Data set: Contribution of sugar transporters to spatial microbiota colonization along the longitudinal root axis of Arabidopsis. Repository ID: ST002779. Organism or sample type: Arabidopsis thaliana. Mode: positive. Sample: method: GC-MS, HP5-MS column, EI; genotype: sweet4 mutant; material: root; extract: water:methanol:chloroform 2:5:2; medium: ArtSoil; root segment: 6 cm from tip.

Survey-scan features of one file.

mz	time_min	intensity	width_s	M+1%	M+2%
102.0	14.91	4.8e3	2	-	-
245.1	14.91	4.5e3	2	-	-
243.1	14.91	4.4e3	2	-	-
173.0	14.91	4.1e3	2	-	-
244.1	14.91	4.0e3	2	-	-
169.0	14.91	3.9e3	2	-	-
145.0	14.91	3.7e3	3	-	-
242.0	14.91	3.6e3	2	-	-
215.0	14.91	3.4e3	2	-	-
113.0	14.91	3.2e3	3	-	-
269.1	14.91	3.2e3	2	-	-
302.1	14.91	3.1e3	2	-	-
273.1	14.91	3.0e3	2	-	-
259.1	14.91	2.6e3	2	-	-
142.0	14.91	2.5e3	2	-	-
374.1	14.91	2.5e3	2	38	-
114.0	14.91	2.5e3	2	-	-
342.1	14.91	2.4e3	2	-	-
222.0	14.91	2.4e3	2	-	-
270.0	14.91	2.3e3	2	-	-
304.1	14.91	2.2e3	2	-	-
210.0	14.91	2.0e3	2	-	-
464.2	14.91	1.9e3	2	38	-
364.1	14.91	1.8e3	2	-	-
88.0	14.91	1.8e3	3	-	-
209.0	14.91	1.8e3	3	-	-
228.1	14.91	1.8e3	2	-	-
263.1	14.91	1.8e3	2	-	-
170.0	14.91	1.7e3	2	-	-
303.1	14.91	1.4e3	2	-	-
201.1	14.91	1.3e4	2	-	-
235.1	14.91	1.1e4	2	27	15
231.1	14.91	9.2e3	2	-	-
190.1	14.91	9.1e3	2	-	-
163.1	14.91	8.8e3	2	-	-
221.0	14.91	8.1e3	2	-	-
101.0	14.91	6.7e3	2	-	-
143.0	14.91	6.7e3	2	-	-
214.1	14.91	6.5e3	2	-	-
268.1	14.91	6.4e3	2	-	-
278.1	14.91	6.3e3	2	-	-
306.1	14.91	5.9e3	2	-	-
376.2	14.91	5.9e3	2	35	23
186.1	14.91	5.7e3	2	-	-
203.0	14.91	5.7e3	3	-	-
274.1	14.91	5.6e3	2	-	-
337.1	14.91	5.1e3	2	35	17
246.1	14.91	4.9e3	2	-	-
300.1	14.91	4.6e3	2	-	-
83.0	14.91	4.0e3	2	-	-
116.0	14.91	3.5e3	3	-	-
279.1	14.91	3.4e3	2	-	-
216.1	14.91	3.2e3	2	-	-
247.1	14.91	3.1e3	2	-	-
275.1	14.91	3.0e3	2	-	-
188.0	14.91	2.9e3	2	-	-
332.1	14.91	2.8e3	2	-	-
365.2	14.91	2.8e3	2	-	-
344.1	14.91	2.7e3	2	-	-
347.1	14.91	2.4e3	2	-	-
174.0	14.91	2.3e3	2	-	-
187.0	14.91	2.2e3	2	-	-
164.0	14.91	1.9e3	2	-	-
301.1	14.91	1.7e3	2	-	-
265.0	14.91	1.7e3	1	-	-
200.0	14.91	1.6e3	2	-	-
358.1	14.91	1.6e3	2	-	-
260.0	14.91	1.4e3	2	-	-
331.1	14.91	3.3e3	2	-	-
276.1	14.91	1.4e3	1	-	-
144.0	14.92	1.7e3	3	-	-
202.1	14.93	7.4e3	2	-	-
328.1	14.93	3.4e3	2	27	-
180.0	14.95	1.8e3	2	-	-
280.1	14.95	1.2e4	2	-	-
179.0	14.95	5.9e3	2	-	-
382.1	14.95	2.4e3	2	-	-
281.1	14.95	3.8e3	2	-	-
354.1	14.95	3.5e3	2	-	-
355.1	14.95	1.7e3	2	-	-
245.0	14.97	3.0e3	3	-	-
299.2	14.97	2.4e3	2	-	-
262.1	14.97	2.2e3	2	-	-
390.1	14.97	1.8e3	2	39	-
135.0	15.01	2.1e3	2	-	-
175.0	15.01	4.2e3	2	-	-
278.1	15.01	4.0e3	2	-	-
244.0	15.01	3.4e3	2	-	-
292.1	15.01	2.7e3	2	-	-
163.0	15.01	2.5e3	2	-	-
257.0	15.01	2.1e3	2	-	-
331.1	15.02	1.1e4	2	34	20
230.1	15.02	6.0e3	2	-	-
419.2	15.02	4.7e3	2	37	-
89.0	15.02	4.4e3	2	-	-
259.1	15.02	4.0e3	2	25	20
101.0	15.02	3.9e3	3	-	-
183.0	15.02	3.4e3	2	-	-
265.0	15.02	2.1e3	2	-	-
177.0	15.02	1.9e3	2	-	-
83.0	15.02	1.9e3	2	-	-
155.0	15.02	1.7e3	3	-	-
145.0	15.02	1.6e3	3	-	-
409.2	15.02	1.4e3	2	-	-
277.1	15.02	1.2e4	2	-	-
345.2	15.02	1.1e4	2	36	18
231.1	15.02	1.1e4	2	24	11
421.2	15.02	9.0e3	2	34	22
221.0	15.02	7.1e3	2	26	16
291.1	15.02	7.1e3	2	-	-
306.1	15.02	6.2e3	2	-	-
255.1	15.02	6.2e3	2	26	-
190.1	15.02	5.5e3	2	-	-
143.0	15.02	3.8e3	2	-	-
203.0	15.02	2.9e3	2	-	-
279.1	15.02	2.6e3	2	-	-
243.0	15.02	1.9e3	2	-	-
161.0	15.02	1.7e3	2	-	-
169.0	15.02	1.7e3	2	-	-
201.0	15.02	1.6e3	2	-	-
293.1	15.02	1.5e3	2	-	-
374.1	15.07	7.4e3	2	38	22
188.0	15.07	2.2e3	2	-	-
160.0	15.08	1.7e3	2	-	-
333.1	15.08	5.1e3	3	-	-
334.1	15.09	2.0e3	3	-	-
332.1	15.10	7.6e3	2	-	-
295.0	15.12	1.7e3	2	-	-
357.0	15.13	1.5e3	2	-	-
281.0	15.13	1.3e4	2	27	20
221.1	15.13	7.0e3	2	-	-
503.1	15.13	5.6e3	2	44	-
355.1	15.13	5.3e3	2	-	-
341.0	15.13	4.5e3	2	28	25
430.0	15.13	2.6e3	2	-	-
415.0	15.13	2.6e3	2	-	-
222.0	15.13	2.1e3	2	-	-
429.1	15.13	5.5e3	2	-	-
356.0	15.13	2.2e3	2	-	-
505.1	15.13	2.0e3	2	41	22
431.0	15.13	1.9e3	2	42	-
416.0	15.13	1.4e3	2	-	-
326.9	15.13	1.4e3	2	34	-
169.0	15.17	1.8e3	2	-	-
361.2	15.17	5.6e3	2	32	21
204.0	15.17	3.8e3	3	-	-
129.0	15.17	2.9e3	3	-	-
243.0	15.17	1.8e3	3	-	-
332.1	15.17	1.7e3	2	-	-
157.0	15.17	1.5e3	3	-	-
319.1	15.18	1.7e3	3	-	-
331.1	15.24	1.4e3	4	-	-
227.1	15.28	1.8e3	2	-	-
246.1	15.28	2.0e3	2	-	-
292.1	15.32	3.1e3	3	-	-
143.0	15.33	4.3e3	2	-	-
101.0	15.33	3.4e3	2	-	-
116.0	15.33	2.4e3	2	-	-
245.0	15.33	1.8e3	2	-	-
163.0	15.33	1.7e3	2	-	-
133.0	15.33	1.1e4	2	-	-
319.1	15.33	5.7e3	2	30	18
169.0	15.33	4.6e3	2	-	-
130.0	15.33	4.1e3	3	-	-
221.0	15.33	4.1e3	2	25	18
333.1	15.33	3.4e3	3	30	-
89.0	15.33	2.6e3	3	-	-
317.1	15.33	2.4e3	2	-	-
244.0	15.33	2.3e3	2	-	-
135.0	15.33	2.2e3	2	-	-
346.1	15.33	1.7e3	1	-	-
318.1	15.33	1.6e3	2	-	-
307.1	15.33	1.5e3	3	-	-
347.1	15.33	1.4e3	2	33	23
177.0	15.33	1.4e3	2	-	-
117.0	15.34	9.6e3	2	-	-
361.2	15.34	7.6e3	2	36	21
305.1	15.34	6.7e3	2	-	-
231.0	15.34	6.6e3	2	-	-
243.1	15.34	6.0e3	2	-	-
203.1	15.34	5.7e3	2	-	-
157.0	15.34	4.9e3	2	-	-
291.1	15.34	4.8e3	2	-	-
190.1	15.34	4.7e3	2	-	-
345.1	15.34	3.8e3	2	-	-
306.1	15.34	3.6e3	2	-	-
332.1	15.34	3.1e3	2	-	-
271.1	15.34	3.0e3	2	-	-
229.1	15.34	2.3e3	2	-	-
232.0	15.34	2.2e3	2	-	-
113.0	15.34	2.2e3	3	-	-
145.0	15.34	2.2e3	3	-	-
230.0	15.34	2.1e3	2	-	-
331.1	15.34	2.0e3	2	-	-
233.0	15.34	2.0e3	2	-	-
170.0	15.34	1.8e3	2	-	-
155.0	15.34	1.8e3	3	-	-
118.0	15.34	1.7e3	2	-	-
161.0	15.34	1.6e3	2	-	-
303.0	15.34	1.5e3	1	-	-
435.2	15.34	5.0e3	2	43	29
200.1	15.34	2.2e3	2	-	-
102.0	15.34	2.0e3	3	-	-
142.0	15.34	1.7e3	2	-	-
201.0	15.39	2.1e3	5	-	-
247.1	15.39	1.5e3	2	-	-
291.1	15.39	3.4e3	2	-	-
159.0	15.39	1.5e3	3	-	-
293.2	15.44	7.8e3	2	29	11
237.0	15.44	1.5e3	2	-	-
211.0	15.46	2.7e3	2	-	-
340.0	15.46	1.6e3	1	-	-
243.0	15.47	2.1e3	2	-	-
447.1	15.48	1.6e3	2	-	-
411.1	15.50	1.8e3	2	38	-
174.0	15.51	1.7e3	2	-	-
204.1	15.51	8.6e3	2	-	-
230.1	15.51	2.3e3	2	-	-
230.0	15.52	1.9e3	4	-	-
117.0	15.53	1.2e4	3	16	-
116.0	15.53	6.5e3	2	-	-
128.0	15.53	2.5e3	2	-	-
161.1	15.53	2.9e3	2	20	-
156.0	15.53	2.4e3	2	-	-
361.2	15.53	1.0e4	2	34	14
247.0	15.53	2.0e3	2	-	-
271.0	15.53	1.7e3	2	-	-
286.2	15.54	4.1e3	2	28	9
102.0	15.54	2.4e3	3	-	-
190.0	15.55	2.3e3	2	-	-
220.0	15.55	2.2e3	2	-	-
332.0	15.55	1.5e3	2	-	-
379.1	15.55	1.5e3	1	29	-
192.0	15.55	1.5e3	3	-	-
189.1	15.55	8.3e3	2	-	-
129.0	15.55	6.5e3	2	-	-
277.1	15.55	6.5e3	2	-	-
157.0	15.55	4.9e3	3	-	-
229.1	15.55	4.4e3	2	-	-
143.0	15.55	3.6e3	2	-	-
345.1	15.55	2.4e3	2	-	-
278.1	15.55	2.2e3	2	-	-
279.1	15.55	1.5e3	2	-	-
103.0	15.55	1.3e4	3	14	-
307.1	15.55	7.6e3	2	26	14
359.1	15.55	5.9e3	2	36	-
433.2	15.55	5.8e3	2	35	-
191.0	15.55	5.2e3	3	-	-
435.2	15.55	4.3e3	2	41	24
331.1	15.55	3.8e3	2	-	-
245.0	15.55	2.3e3	2	-	-
291.1	15.56	2.5e3	2	-	-
297.1	15.57	2.8e3	3	30	-
281.0	15.58	2.5e3	5	-	-
221.0	15.58	5.2e3	4	26	-
295.1	15.59	2.4e3	4	-	-
140.0	15.59	2.6e3	2	-	-
246.1	15.61	4.4e3	2	-	-
290.0	15.61	3.2e3	1	-	-
216.0	15.61	2.9e3	3	-	-
322.0	15.61	1.4e3	2	32	-
247.0	15.61	1.4e3	2	-	-
96.0	15.63	4.0e3	2	-	-
87.0	15.63	3.5e3	2	-	-
113.0	15.63	2.6e3	3	-	-
153.1	15.63	1.7e3	2	-	-
134.0	15.63	1.2e4	2	-	-
171.1	15.63	1.1e4	2	20	-
229.2	15.63	1.1e4	2	-	-
61.0	15.63	8.7e3	2	9	9
105.0	15.63	8.4e3	2	-	-
89.0	15.63	7.7e3	2	-	-
85.1	15.63	7.3e3	2	-	-
99.0	15.63	6.9e3	2	-	-
227.1	15.63	6.8e3	2	24	-
188.1	15.63	6.0e3	2	-	-
215.1	15.63	5.9e3	2	-	-
112.1	15.63	5.7e3	2	-	-
213.1	15.63	5.4e3	2	21	-
93.0	15.63	5.0e3	2	-	-
135.0	15.63	4.1e3	2	-	-
199.1	15.63	4.0e3	2	-	-
121.1	15.63	3.7e3	2	-	-
68.1	15.63	3.7e3	2	-	-
174.1	15.63	3.3e3	2	-	-
230.1	15.63	3.2e3	2	-	-
82.1	15.63	3.1e3	2	-	-
155.0	15.63	2.3e3	2	-	-
88.0	15.63	2.0e3	1	-	-
90.0	15.63	1.8e3	2	-	-
141.0	15.63	1.8e3	3	-	-
94.0	15.63	1.6e3	1	-	-
67.0	15.63	1.0e4	2	-	-
111.1	15.63	9.8e3	2	-	-
71.1	15.63	9.8e3	2	-	-
257.2	15.63	9.6e3	2	24	14
72.1	15.63	9.1e3	2	-	-
84.0	15.63	8.8e3	2	-	-
299.2	15.63	7.2e3	2	27	9
109.1	15.63	6.9e3	2	-	-
70.1	15.63	5.9e3	2	-	-
173.0	15.63	5.2e3	2	-	-
241.1	15.63	4.9e3	2	26	-
101.0	15.63	4.8e3	2	-	-
283.2	15.63	4.5e3	2	28	-
157.0	15.63	4.4e3	2	-	-
115.0	15.63	4.1e3	2	-	-
195.1	15.63	3.4e3	2	-	-
107.0	15.63	3.3e3	2	-	-
125.1	15.63	3.3e3	2	-	-
327.3	15.63	3.2e3	2	-	-
86.0	15.63	3.1e3	3	-	-
154.1	15.63	3.1e3	2	-	-
91.0	15.63	3.0e3	3	-	-
255.1	15.63	2.9e3	2	27	-
123.0	15.63	2.9e3	1	-	-
311.2	15.63	2.3e3	2	-	-
209.1	15.63	2.2e3	2	-	-
182.1	15.63	2.1e3	2	-	-
110.0	15.63	1.8e3	2	-	-
137.0	15.63	1.5e3	2	-	-
163.0	15.63	1.4e3	2	-	-
168.1	15.63	1.4e3	2	-	-
169.0	15.64	2.8e3	2	-	-
142.0	15.64	2.1e3	3	-	-
231.1	15.64	1.8e3	2	-	-
139.1	15.64	1.7e3	2	-	-
361.2	15.64	5.9e3	2	35	25
331.1	15.64	1.5e3	3	-	-
333.1	15.70	5.1e3	2	-	-
359.1	15.70	1.5e3	1	28	-
292.1	15.71	4.5e3	2	30	20
305.1	15.71	4.4e3	3	-	-
205.0	15.71	4.0e3	4	-	-
319.1	15.71	4.0e3	4	31	24
307.0	15.71	1.5e3	2	33	-
306.1	15.71	1.6e3	2	-	-
334.1	15.71	2.1e3	2	-	-
318.1	15.71	1.9e3	2	-	-
201.1	15.72	2.2e3	2	-	-
264.0	15.73	3.4e3	2	-	-
204.1	15.74	7.1e3	2	-	-
234.0	15.74	5.3e3	2	22	-
206.0	15.74	2.6e3	2	-	-
220.0	15.74	1.8e3	2	-	-
232.0	15.79	2.4e3	2	-	-
143.0	15.79	3.1e3	2	-	-
144.0	15.79	2.7e3	2	-	-
366.0	15.79	1.6e3	2	-	-
102.0	15.87	2.3e3	3	-	-
289.1	15.87	3.2e3	2	25	-
200.1	15.87	2.4e3	2	-	-
128.0	15.88	2.0e3	4	-	-
156.1	15.88	4.8e3	2	-	-
354.1	15.88	3.5e3	2	30	18
221.0	15.88	3.1e3	2	24	-
155.0	15.89	1.8e3	2	-	-
333.1	15.92	3.9e3	2	33	13
292.1	15.92	1.8e3	2	-	-
375.1	15.93	1.6e3	3	-	-
101.0	15.94	4.2e3	3	-	-
359.1	15.94	6.2e3	2	30	24
116.0	15.94	3.2e3	3	-	-
188.0	15.94	2.7e3	3	-	-
99.0	15.94	2.0e3	6	-	-
242.1	15.94	1.5e3	2	-	-
100.0	15.94	1.2e4	3	-	-
374.2	15.94	5.3e3	2	-	-
171.0	15.94	3.8e3	3	-	-
173.0	15.94	3.8e3	3	-	-
174.0	15.94	2.4e3	2	-	-
172.0	15.94	2.3e3	2	-	-
187.0	15.94	2.2e3	3	-	-
130.0	16.00	3.8e3	2	-	-
227.0	16.00	3.7e3	2	-	-
260.1	16.00	3.7e3	2	-	-
213.0	16.00	1.8e3	2	-	-
232.0	16.00	1.6e3	2	-	-
228.0	16.00	1.6e3	2	-	-
129.0	16.00	7.9e3	3	-	-
186.0	16.00	3.1e3	2	-	-
202.0	16.00	2.1e3	2	-	-
84.0	16.00	2.0e3	3	-	-
158.0	16.00	2.0e3	2	-	-
89.0	16.00	1.8e3	9	-	-
257.0	16.01	2.5e3	3	-	-
233.1	16.01	2.1e3	3	-	-
383.1	16.01	4.6e3	2	38	24
187.0	16.02	1.8e3	3	-	-
437.2	16.02	2.2e3	13	-	-
320.1	16.04	2.3e3	5	-	-
146.1	16.05	6.0e3	2	-	-
410.1	16.05	2.3e3	2	-	-
382.1	16.05	1.8e3	2	-	-
118.0	16.05	2.0e3	2	-	-
280.0	16.05	1.5e3	2	-	-
91.0	16.05	2.4e3	8	-	-
119.0	16.05	2.3e3	9	-	-
323.1	16.07	2.5e3	3	-	-
338.0	16.07	1.7e3	1	25	-
